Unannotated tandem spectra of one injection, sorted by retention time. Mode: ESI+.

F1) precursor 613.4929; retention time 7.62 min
big peaks (above 30% of base peak): [568.4839 / 567.4724 / 521.4395 / 347.2551 / 288.9168]
mid-size peaks (10-30%): [611.4905 / 583.1863 / 529.4044 / 522.4393 / 469.3692 / 455.3556 / 451.3550 / 437.3479 / 401.3364 / 391.2938 / 388.3311 / 385.2742 / 369.3404 / 345.2825 / 327.2679 / 307.2642 / 289.2158 / 289.1740 / 287.2298 / 286.3095 / 285.1576 / 271.2057 / 245.2251 / 207.2144 / 193.1192 / 187.1489 / 173.1347 / 171.1203 / 145.1004 / 135.1171 / 91.8609]

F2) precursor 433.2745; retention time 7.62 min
big peaks (above 30% of base peak): [402.2686 / 401.2654]
mid-size peaks (10-30%): [431.2690 / 431.2375 / 416.2844 / 415.2814 / 384.1890 / 376.2568 / 375.2484 / 370.2486 / 361.2329 / 358.0306 / 355.2204 / 349.2706 / 348.2621 / 347.2545 / 295.1595 / 281.1807 / 263.1611 / 233.1835 / 227.0760 / 170.1211 / 164.9794 / 119.0536]
small peaks (below 10%): [425.2911 / 395.2919 / 387.1946 / 362.2796 / 329.2027 / 319.2017 / 257.0851 / 241.1550 / 239.1073 / 223.1108 / 220.1333 / 195.0934]

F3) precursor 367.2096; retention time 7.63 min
big peaks (above 30% of base peak): [365.2628 / 365.2120 / 355.1107 / 350.2873 / 347.1674 / 326.7410 / 326.2375 / 325.2065 / 317.1855 / 304.9706 / 301.0905 / 269.2265 / 247.0910 / 239.0550 / 238.0836 / 217.2050 / 216.1153 / 213.1501 / 212.0764 / 207.1092 / 200.0925 / 199.1533 / 195.0739 / 193.1662 / 185.1576 / 177.1278 / 166.0240 / 163.0728 / 155.0812 / 147.1340 / 137.0898 / 131.0846 / 123.1192 / 105.0774 / 104.0253 / 95.0876]

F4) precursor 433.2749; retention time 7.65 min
big peaks (above 30% of base peak): [415.2814 / 401.2652 / 375.2508]
mid-size peaks (10-30%): [431.2807 / 416.2878 / 402.2685 / 376.2530 / 371.2219 / 347.2509]
small peaks (below 10%): [430.3419 / 417.2949 / 413.2967 / 413.2698 / 403.2686 / 386.2514 / 377.2387 / 373.2365 / 369.2404 / 363.2578 / 361.2345 / 358.2453 / 345.2011 / 316.1829 / 315.1635 / 296.1567 / 275.0671 / 265.1778 / 264.1730 / 263.1633 / 256.1637 / 219.1354 / 200.1544 / 191.1440 / 149.0286 / 145.1007 / 107.9661]

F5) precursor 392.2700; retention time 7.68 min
big peaks (above 30% of base peak): [390.3255 / 390.2595 / 389.2733 / 381.2374 / 370.7642 / 367.1860 / 349.2094 / 347.2614 / 347.2484 / 346.2368 / 345.2497 / 337.2235 / 316.9120 / 310.2478 / 296.1207 / 292.1512 / 288.8846 / 281.2003 / 275.1659 / 262.7122 / 255.8991 / 249.7570 / 198.1881 / 192.0391 / 186.1010 / 167.0324 / 159.0844 / 157.1050 / 149.0273 / 145.1053 / 123.1224 / 115.0509]

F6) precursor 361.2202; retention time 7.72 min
big peaks (above 30% of base peak): [346.2472 / 343.2238 / 275.1622 / 235.1323 / 234.1575]
mid-size peaks (10-30%): [359.2282 / 352.7668 / 345.2379 / 344.2287 / 322.2918 / 306.1952 / 277.2120 / 263.1567 / 249.1475 / 223.1346 / 195.1212 / 195.0982 / 190.1273 / 189.1255 / 180.1111 / 175.1495 / 135.0800 / 123.0424 / 121.0270 / 117.0298 / 106.0651 / 105.0692]
small peaks (below 10%): [293.1797 / 278.1022 / 264.1646 / 258.1967 / 247.1677 / 226.1622 / 192.9008 / 149.1293 / 109.0995]

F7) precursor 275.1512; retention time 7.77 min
big peaks (above 30% of base peak): [273.1719 / 273.1400 / 259.2074 / 250.2260 / 246.1626 / 241.2020 / 231.2105 / 226.1412 / 222.1516 / 221.1483 / 217.1199 / 195.1016 / 194.1604 / 192.1523 / 190.1355 / 179.1358 / 175.0756 / 171.1164 / 167.9888 / 163.1465 / 162.1312 / 159.1201 / 156.0940 / 151.1084 / 147.1220 / 147.0827 / 142.0767 / 140.1004 / 134.1095 / 128.0625 / 125.1002 / 121.1028 / 119.0858 / 109.1005 / 107.0848 / 99.0779]

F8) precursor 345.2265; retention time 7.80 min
big peaks (above 30% of base peak): [343.2256]
mid-size peaks (10-30%): [247.1681]
small peaks (below 10%): [342.2310 / 334.2390 / 329.2580 / 311.2586 / 301.2162 / 290.2004 / 287.1489 / 281.7917 / 278.2143 / 275.1611 / 269.0013 / 259.1698 / 257.1521 / 240.1763 / 233.1519 / 229.1169 / 220.1510 / 213.0600 / 196.1428 / 195.1304 / 193.1552 / 193.1170 / 187.1452 / 179.1039 / 177.1225 / 174.1369 / 169.1206 / 155.1060 / 133.9414 / 131.0846 / 123.0828 / 117.0750 / 109.0995 / 107.0883]

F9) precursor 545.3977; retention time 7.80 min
big peaks (above 30% of base peak): [499.3755 / 307.2633]
mid-size peaks (10-30%): [529.4252 / 528.4138 / 527.4095 / 500.3833 / 482.3661 / 481.3714 / 463.3517 / 453.3402 / 435.3284 / 425.3438 / 401.3053 / 351.2359 / 311.2434 / 308.2628 / 301.1941 / 289.2122 / 261.2212 / 235.2061 / 231.2153 / 217.1959 / 149.1330 / 147.1172 / 131.0869 / 123.1152]
small peaks (below 10%): [436.3284 / 290.2271 / 255.1709 / 236.2098 / 197.1335 / 171.1142 / 151.1476 / 133.0963 / 129.0690 / 117.0685]

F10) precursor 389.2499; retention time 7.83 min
big peaks (above 30% of base peak): [387.2479 / 358.1170 / 351.2282 / 343.2328 / 331.2711 / 331.1950 / 327.3022 / 318.2350 / 300.7139 / 281.0637 / 279.1484 / 276.1693 / 265.1933 / 259.2177 / 255.1961 / 251.8783 / 251.1555 / 251.1082 / 236.1375 / 222.1214 / 218.1274 / 209.1303 / 208.1386 / 199.1110 / 185.1277 / 181.0186 / 179.0674 / 175.1441 / 169.0998 / 150.0239 / 149.0259 / 137.0944 / 125.9296 / 123.0430 / 120.0938 / 96.0935]

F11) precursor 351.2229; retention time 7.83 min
big peaks (above 30% of base peak): [349.1813 / 281.1763 / 260.1670 / 226.1226]
mid-size peaks (10-30%): [343.7271 / 342.2299 / 333.1761 / 331.3138 / 313.1759 / 290.1805 / 289.1385 / 282.1807 / 275.1149 / 274.0315 / 268.1656 / 260.1445 / 259.1643 / 257.1107 / 239.0968 / 237.1498 / 228.1507 / 220.1261 / 218.1210 / 211.0622 / 202.0791 / 190.1052 / 186.0939 / 169.1035 / 167.0872 / 159.1146 / 157.1026 / 134.0463 / 123.0098 / 116.0371 / 109.0994 / 105.0692]

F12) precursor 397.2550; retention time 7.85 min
big peaks (above 30% of base peak): [395.7464 / 395.2562 / 395.2167 / 394.9984 / 368.2696 / 357.2885 / 357.2509 / 340.1423 / 334.0621 / 331.2418 / 327.1362 / 288.1576 / 282.8780 / 271.2413 / 247.1907 / 199.1329 / 177.1275 / 163.1564 / 161.1316 / 160.0043 / 149.0975 / 136.0825 / 119.0838 / 110.0409 / 107.0881 / 91.0538]
mid-size peaks (10-30%): [395.3401 / 395.2896 / 394.2309 / 369.2326 / 361.2531 / 354.2255 / 350.1917 / 323.2531 / 145.0668]

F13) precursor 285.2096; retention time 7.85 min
big peaks (above 30% of base peak): [283.2463 / 283.2094 / 282.9985 / 269.1074 / 267.2075 / 261.0502 / 248.2552 / 247.2407 / 245.1454 / 241.1978 / 237.1352 / 229.0743 / 228.1745 / 228.0693 / 227.1146 / 225.1901 / 223.9912 / 223.1520 / 217.1606 / 215.1826 / 214.1154 / 213.1468 / 185.1329 / 183.1145 / 181.1576 / 175.0201 / 173.0981 / 169.1048 / 167.0870 / 145.0620 / 137.1315 / 131.0853 / 123.1206 / 119.0817 / 111.1187 / 98.9748]

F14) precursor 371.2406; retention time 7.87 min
big peaks (above 30% of base peak): [369.2401]
mid-size peaks (10-30%): [309.2203]
small peaks (below 10%): [369.2933 / 353.2450 / 337.3221 / 325.2162 / 323.2568 / 314.1837 / 313.1805 / 311.2314 / 310.2188 / 307.2087 / 290.1972 / 289.1864 / 285.1814 / 257.1181 / 255.1493 / 251.1414 / 229.1544 / 229.1217 / 223.1469 / 223.1124 / 211.1448 / 201.1380 / 187.1450 / 184.1378 / 183.1183 / 173.1339 / 159.1153 / 157.0984 / 145.0956 / 133.1011 / 131.0844 / 129.0652 / 119.0858 / 117.0716]

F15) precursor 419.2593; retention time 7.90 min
big peaks (above 30% of base peak): [316.1979 / 315.1917 / 275.1629]
mid-size peaks (10-30%): [373.2870 / 361.2366 / 346.2534 / 345.2367 / 344.2309 / 315.2428 / 301.2100 / 273.1840 / 247.1713 / 239.1414 / 234.1609 / 188.1160 / 145.0529]
small peaks (below 10%): [417.0294 / 416.7612 / 416.2999 / 353.2796 / 343.2450 / 329.2067 / 302.2155 / 276.1777 / 275.9032 / 273.1414 / 255.0949 / 199.0609 / 194.1299 / 175.1049 / 173.0938 / 165.1177 / 159.1149 / 133.0976 / 123.0829 / 105.0674]

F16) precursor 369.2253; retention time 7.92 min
big peaks (above 30% of base peak): [367.2261 / 367.1931 / 367.1495 / 351.7360 / 330.2037 / 323.2632 / 322.2491 / 321.2427 / 312.2514 / 311.2321 / 304.9011 / 303.2423 / 301.2010 / 287.1320 / 285.2836 / 285.2164 / 281.0272 / 278.2118 / 277.2100 / 259.1699 / 259.1443 / 258.1296 / 251.1810 / 240.1178 / 237.0714 / 227.1330 / 195.0128 / 193.1192 / 166.1241 / 151.1045 / 151.0067 / 137.0666 / 133.0901 / 126.9860 / 125.0913 / 123.1181]

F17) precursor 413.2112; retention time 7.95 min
big peaks (above 30% of base peak): [346.2428 / 345.2406]
mid-size peaks (10-30%): [411.3475 / 347.2480 / 305.2435 / 253.1684]
small peaks (below 10%): [411.4142 / 411.2571 / 410.2283 / 389.9755 / 387.8444 / 345.2986 / 344.2657 / 342.2267 / 340.1005 / 340.0616 / 327.2263 / 280.1566 / 275.2054 / 258.8779 / 250.1344 / 245.1156 / 236.7768 / 214.1330 / 205.1716 / 205.0747 / 201.1464 / 195.1348 / 193.0802 / 191.0227 / 189.1404 / 149.0975 / 133.1087 / 123.0782 / 121.1034 / 110.1015]

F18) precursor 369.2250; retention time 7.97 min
big peaks (above 30% of base peak): [367.2248 / 309.2172]
mid-size peaks (10-30%): [351.2392 / 346.2425 / 310.2222]
small peaks (below 10%): [367.6590 / 367.2901 / 353.2787 / 351.2840 / 344.1551 / 331.2658 / 323.2604 / 313.1773 / 313.1007 / 311.2383 / 308.2599 / 295.1147 / 291.2844 / 281.1688 / 281.1169 / 278.2180 / 277.2163 / 247.7230 / 246.1562 / 244.2645 / 225.1306 / 225.0858 / 221.1171 / 205.1973 / 195.1793 / 179.0691 / 155.1018 / 137.1363 / 121.0641 / 105.0671 / 95.0836]

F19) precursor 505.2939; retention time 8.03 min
big peaks (above 30% of base peak): [460.3105 / 459.3090 / 315.1941 / 235.1319]
mid-size peaks (10-30%): [503.3337 / 503.2811 / 361.2342 / 345.2345 / 343.2181 / 342.2277 / 316.1952 / 276.1608 / 274.1918 / 273.1844 / 273.1527 / 272.1571 / 236.1325]
small peaks (below 10%): [467.3064 / 389.2651 / 359.2395 / 351.2509 / 342.7208 / 323.2716 / 275.1637 / 272.2359 / 262.1677 / 219.0657 / 211.1413 / 179.1066 / 170.1212 / 157.1501 / 138.0679 / 135.0793 / 133.0676 / 110.0351 / 109.1161]

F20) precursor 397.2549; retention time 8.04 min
big peaks (above 30% of base peak): [395.2307 / 394.8645 / 394.2467 / 382.1864 / 379.1732 / 377.6672 / 357.2740 / 357.2137 / 354.2409 / 352.2585 / 351.2310 / 340.2345 / 339.2001 / 333.2716 / 325.2353 / 321.2407 / 319.2281 / 305.2137 / 299.1595 / 286.1648 / 271.1565 / 269.0860 / 243.0966 / 236.1375 / 235.1276 / 215.0982 / 203.1954 / 190.1684 / 187.1533 / 175.1072 / 174.1289 / 159.1171 / 144.0931 / 143.0914 / 121.1036 / 96.9990]

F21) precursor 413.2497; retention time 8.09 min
big peaks (above 30% of base peak): [395.2548 / 327.1934 / 286.1877 / 247.1309 / 206.1273]
mid-size peaks (10-30%): [346.2426 / 345.2402 / 328.1962 / 315.1921 / 303.1948 / 287.1951 / 287.1620 / 253.1543 / 248.1338 / 246.1622 / 246.1253 / 245.1506 / 235.1310 / 213.1256 / 207.0981]
small peaks (below 10%): [411.2510 / 367.2326 / 355.2693 / 352.2890 / 349.2731 / 309.2149 / 305.1707 / 301.1749 / 275.1596 / 258.1605 / 241.1952 / 223.1323 / 217.1259 / 207.1313 / 195.1008 / 131.0846]

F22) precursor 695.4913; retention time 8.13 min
big peaks (above 30% of base peak): [345.2397]
mid-size peaks (10-30%): [373.2729 / 346.2418]
small peaks (below 10%): [691.4652 / 588.3837 / 480.2585 / 479.2428 / 424.8521 / 423.2456 / 409.2662 / 377.2267 / 376.2459 / 375.3119 / 374.2743 / 371.2502 / 370.2443 / 369.2919 / 369.2375 / 368.2207 / 358.0872 / 351.2322 / 347.2510 / 346.0281 / 345.4133 / 344.2257 / 343.1499 / 338.1492 / 327.1549 / 325.2714 / 319.2301 / 252.2039 / 245.1490 / 225.1428 / 187.1153 / 119.0884 / 106.8639]

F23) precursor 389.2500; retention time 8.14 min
big peaks (above 30% of base peak): [372.2618 / 371.2556 / 303.1895 / 264.1660 / 263.1616 / 251.1626 / 149.0230]
mid-size peaks (10-30%): [387.2488 / 372.2321 / 332.2137 / 329.2472 / 321.2364 / 311.1180 / 304.1997 / 301.1762 / 275.1963 / 259.1839 / 256.1732 / 247.1973 / 227.1389 / 223.1295 / 222.1597 / 216.1152 / 201.1241 / 193.1199 / 191.1027 / 191.0752 / 179.0732 / 174.0948 / 173.0935 / 172.0909 / 145.0982 / 121.1036 / 121.0295 / 120.0568 / 100.0191]

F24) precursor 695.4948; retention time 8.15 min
big peaks (above 30% of base peak): [345.2396]
mid-size peaks (10-30%): [373.2715 / 346.2414]
small peaks (below 10%): [693.4553 / 682.6289 / 662.5211 / 659.3131 / 656.8982 / 584.7732 / 477.2275 / 433.2780 / 378.1083 / 374.2714 / 371.2206 / 370.2405 / 369.2368 / 367.1710 / 352.2174 / 349.2432 / 347.2785 / 345.3082 / 341.1419 / 327.1907 / 325.2676 / 323.1963 / 312.2986 / 311.2971 / 306.2473 / 279.1286 / 278.1604 / 229.1318 / 187.0907 / 174.1473 / 159.0845 / 149.1439 / 133.0974]

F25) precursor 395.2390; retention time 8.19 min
big peaks (above 30% of base peak): [351.2313]
mid-size peaks (10-30%): [393.2164 / 352.2359 / 345.1908 / 330.7036 / 277.0352 / 271.1408 / 263.8563 / 221.1566 / 145.0698 / 117.0709]
small peaks (below 10%): [393.1314 / 366.1354 / 360.2264 / 357.1470 / 351.3262 / 349.2069 / 337.1406 / 330.2536 / 319.1526 / 312.2502 / 296.2964 / 287.2271 / 286.9843 / 280.0911 / 269.2238 / 258.2229 / 225.1702 / 217.0941 / 205.0128 / 202.9860 / 195.0632 / 191.1499 / 133.0862 / 118.8954 / 105.0654]

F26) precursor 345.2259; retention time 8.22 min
big peaks (above 30% of base peak): [343.2223 / 303.2265 / 199.1393]
mid-size peaks (10-30%): [342.2162 / 339.8163 / 331.2686 / 331.0034 / 307.1920 / 285.2199 / 273.1199 / 263.2289 / 251.1872 / 247.2115 / 227.1630 / 223.1359 / 222.2229 / 221.1472 / 218.9979 / 207.1379 / 193.0832 / 175.1284 / 174.1234 / 173.1011 / 165.1251 / 163.1440 / 163.1110 / 161.0991 / 159.1122 / 156.9157 / 147.1117 / 145.0959 / 137.1318 / 131.0868 / 121.0620 / 117.0793 / 109.0995]

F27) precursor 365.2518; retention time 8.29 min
big peaks (above 30% of base peak): [263.1620]
mid-size peaks (10-30%): [347.2560]
small peaks (below 10%): [363.2463 / 348.2603 / 291.1945 / 279.2301 / 277.1777 / 265.1702 / 264.1651 / 251.1631 / 250.1879 / 239.1657 / 237.1469 / 236.1327 / 235.1285 / 223.1651 / 222.1585 / 221.1501 / 219.1335 / 209.1122 / 208.1407 / 193.1200 / 180.1140 / 179.1044 / 175.1071 / 149.0930 / 123.0420 / 110.0337]

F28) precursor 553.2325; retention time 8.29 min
big peaks (above 30% of base peak): [551.6145 / 551.3526 / 551.2518 / 535.3596 / 509.3170 / 470.1971 / 460.8535 / 420.1718 / 401.2171 / 379.2156 / 365.2086 / 337.2198 / 292.1682 / 289.1925 / 287.1485 / 279.2248 / 264.1529 / 257.1582 / 243.1213 / 231.0970 / 221.1144 / 201.1465 / 178.0532 / 175.1045 / 159.1020]
mid-size peaks (10-30%): [423.2615 / 341.3034 / 312.2702 / 309.1831 / 306.1008 / 296.1104 / 290.1748 / 237.1507 / 227.1117 / 211.9225 / 119.0846]

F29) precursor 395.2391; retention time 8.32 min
big peaks (above 30% of base peak): [393.2395]
small peaks (below 10%): [386.2165 / 368.3163 / 362.2268 / 359.2972 / 356.3683 / 352.0572 / 349.2175 / 347.2677 / 341.2562 / 337.1729 / 331.6701 / 322.1670 / 319.2658 / 312.2386 / 310.2939 / 307.2131 / 300.7074 / 294.1656 / 287.9894 / 267.2091 / 267.0888 / 250.2357 / 235.1328 / 233.1441 / 216.0247 / 202.1133 / 189.1600 / 187.1453 / 187.1127 / 185.1306 / 177.1676 / 175.1469 / 169.0405 / 154.9971 / 149.0954]

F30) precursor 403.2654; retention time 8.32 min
big peaks (above 30% of base peak): [401.2901 / 401.2186 / 400.3174 / 383.2147 / 369.2259 / 367.1981 / 365.1454 / 363.2312 / 357.1916 / 337.1369 / 335.2790 / 324.2601 / 317.1429 / 290.1866 / 283.3140 / 283.2068 / 283.0661 / 265.9549 / 255.2251 / 237.0714 / 232.1545 / 203.1417 / 192.1746 / 185.1306 / 175.1074 / 132.9919 / 102.0034]

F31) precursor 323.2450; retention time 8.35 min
big peaks (above 30% of base peak): [277.2151]
mid-size peaks (10-30%): [321.2509 / 305.2522 / 279.2251 / 278.2219 / 259.2084 / 241.1924 / 191.1441 / 189.1272 / 179.1457 / 161.1315 / 151.1090 / 147.1202 / 133.1026 / 129.0713 / 123.0784 / 110.9198 / 105.0693 / 93.0705]
small peaks (below 10%): [236.1745 / 231.1701 / 225.0683 / 221.1602 / 195.0963 / 185.1415 / 175.1575 / 171.0570 / 166.1318 / 160.1182 / 153.1271 / 136.9222 / 125.0936 / 121.0621 / 119.0885 / 109.1060 / 99.0919]

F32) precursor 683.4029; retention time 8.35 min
big peaks (above 30% of base peak): [345.2406]
mid-size peaks (10-30%): [365.2681 / 346.2447]
small peaks (below 10%): [681.4654 / 664.4031 / 651.9147 / 624.3063 / 621.3461 / 612.3502 / 549.2548 / 525.3372 / 521.2444 / 497.3522 / 398.2733 / 371.2517 / 369.2334 / 365.1873 / 363.2426 / 362.2281 / 361.2130 / 355.1934 / 347.3419 / 347.2557 / 335.2498 / 333.2111 / 332.8419 / 317.1465 / 315.2037 / 293.1697 / 282.2832 / 273.1036 / 253.2006 / 243.1403 / 198.1100 / 179.1120 / 133.1090]

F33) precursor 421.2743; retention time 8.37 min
big peaks (above 30% of base peak): [275.1624]
mid-size peaks (10-30%): [401.2552 / 346.2481 / 345.2368 / 276.1587 / 259.1984 / 247.1665]
small peaks (below 10%): [419.2544 / 419.1648 / 388.2288 / 381.2298 / 377.1875 / 364.2538 / 347.2539 / 345.1786 / 317.2061 / 291.2233 / 273.9359 / 248.1649 / 234.1567 / 233.1508 / 218.1032 / 194.1270 / 171.0541 / 165.0866 / 151.0652 / 149.0223 / 105.0283]

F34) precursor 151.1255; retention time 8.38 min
big peaks (above 30% of base peak): [151.1290 / 135.1036]
mid-size peaks (10-30%): [149.0296 / 136.1178 / 134.1117 / 134.0945 / 120.0807 / 117.9659 / 106.8699 / 105.0610 / 65.9459]

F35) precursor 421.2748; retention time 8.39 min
big peaks (above 30% of base peak): [275.1627]
mid-size peaks (10-30%): [346.2455 / 345.2365 / 276.1647 / 233.1532]
small peaks (below 10%): [419.7562 / 419.2802 / 404.2649 / 363.2544 / 362.3326 / 361.2310 / 350.2370 / 348.2486 / 347.2555 / 346.1928 / 343.1888 / 340.1980 / 337.1361 / 317.2136 / 303.1971 / 292.2502 / 290.1886 / 286.0976 / 277.1722 / 259.2101 / 247.1710 / 231.2213 / 195.0961 / 194.1189 / 193.1275 / 189.1249 / 175.1017 / 175.0415 / 149.1245 / 137.0572 / 123.0422]

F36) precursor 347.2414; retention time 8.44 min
big peaks (above 30% of base peak): [345.2392 / 303.2330 / 247.2071]
mid-size peaks (10-30%): [345.6785 / 342.2275 / 329.2101 / 327.2883 / 303.2910 / 285.2205 / 248.2080 / 243.1714 / 227.1691 / 227.1391 / 225.1668 / 219.1730 / 215.1773 / 213.1626 / 211.1501 / 201.1553 / 199.1450 / 197.1504 / 191.1167 / 181.1233 / 177.1279 / 177.0776 / 175.1470 / 169.1078 / 161.1341 / 155.1061 / 151.1486 / 147.1179 / 133.0993 / 121.1015 / 109.0642 / 97.1001 / 97.0618]

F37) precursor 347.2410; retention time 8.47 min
big peaks (above 30% of base peak): [345.2390 / 303.2334]
mid-size peaks (10-30%): [304.2372 / 285.2194 / 247.2061 / 231.1746 / 201.1647 / 147.1167 / 145.1038 / 119.0859]
small peaks (below 10%): [333.2633 / 317.1998 / 286.9233 / 277.2126 / 268.1601 / 257.2258 / 245.1929 / 205.1614 / 191.1718 / 185.1298 / 182.0915 / 179.1112 / 163.1109 / 151.1511 / 151.1145 / 149.1297 / 148.1192 / 135.0837 / 133.1008 / 123.1138 / 121.1040 / 115.0746 / 111.0435 / 107.0885 / 105.0694 / 95.0858]

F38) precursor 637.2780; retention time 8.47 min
big peaks (above 30% of base peak): [581.2476 / 526.1864 / 525.1737 / 393.0893 / 337.0234 / 239.0449]
mid-size peaks (10-30%): [635.4649 / 582.2375 / 581.4389 / 571.3304 / 569.3123 / 554.2945 / 527.1964 / 470.1248 / 469.1055 / 411.0885 / 362.9243 / 355.0698 / 339.1860 / 307.0145 / 296.1248 / 295.1222 / 283.1299 / 262.0971 / 261.1507 / 260.9942 / 255.1362 / 226.9476 / 226.1685 / 215.0869 / 211.0548 / 175.0180 / 163.0210 / 148.1226 / 115.0511 / 91.0540]

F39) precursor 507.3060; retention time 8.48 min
big peaks (above 30% of base peak): [461.3237 / 275.1631]
mid-size peaks (10-30%): [462.3293 / 389.2494 / 346.2504 / 276.1657 / 247.1648]
small peaks (below 10%): [490.5277 / 463.3402 / 462.0387 / 459.2154 / 397.1825 / 390.2493 / 375.2197 / 373.3062 / 364.2522 / 361.2353 / 348.2650 / 347.2551 / 345.2415 / 333.1798 / 313.2071 / 304.1408 / 274.1902 / 268.7568 / 259.2032 / 245.1568 / 241.1591 / 233.1521 / 231.1823 / 207.0579 / 205.8569 / 185.0766 / 159.0973 / 153.0804 / 110.0308]

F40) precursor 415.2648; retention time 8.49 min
big peaks (above 30% of base peak): [397.2693 / 370.2453 / 369.2407 / 329.2052 / 328.2384 / 327.1931 / 289.1754 / 207.0986]
mid-size peaks (10-30%): [412.2509 / 398.2770 / 357.2381 / 347.2511 / 347.1896 / 345.2440 / 340.2297 / 330.2443 / 329.2494 / 328.1928 / 317.2065 / 315.1911 / 307.2679 / 304.2030 / 303.1924 / 290.1758 / 288.2052 / 287.1958 / 277.2159 / 277.1754 / 249.1486 / 239.1442 / 226.9501 / 223.1290 / 209.1183 / 179.1035 / 159.1197 / 149.0006]

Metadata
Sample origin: Cyanobacteria
MS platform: maXis
Preparation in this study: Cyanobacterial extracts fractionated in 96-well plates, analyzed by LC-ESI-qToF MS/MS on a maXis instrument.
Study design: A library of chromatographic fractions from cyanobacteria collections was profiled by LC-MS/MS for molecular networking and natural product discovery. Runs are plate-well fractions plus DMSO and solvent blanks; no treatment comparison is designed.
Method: LC-ESI-qToF MS/MS, maXis
Title: Cyanobacteria
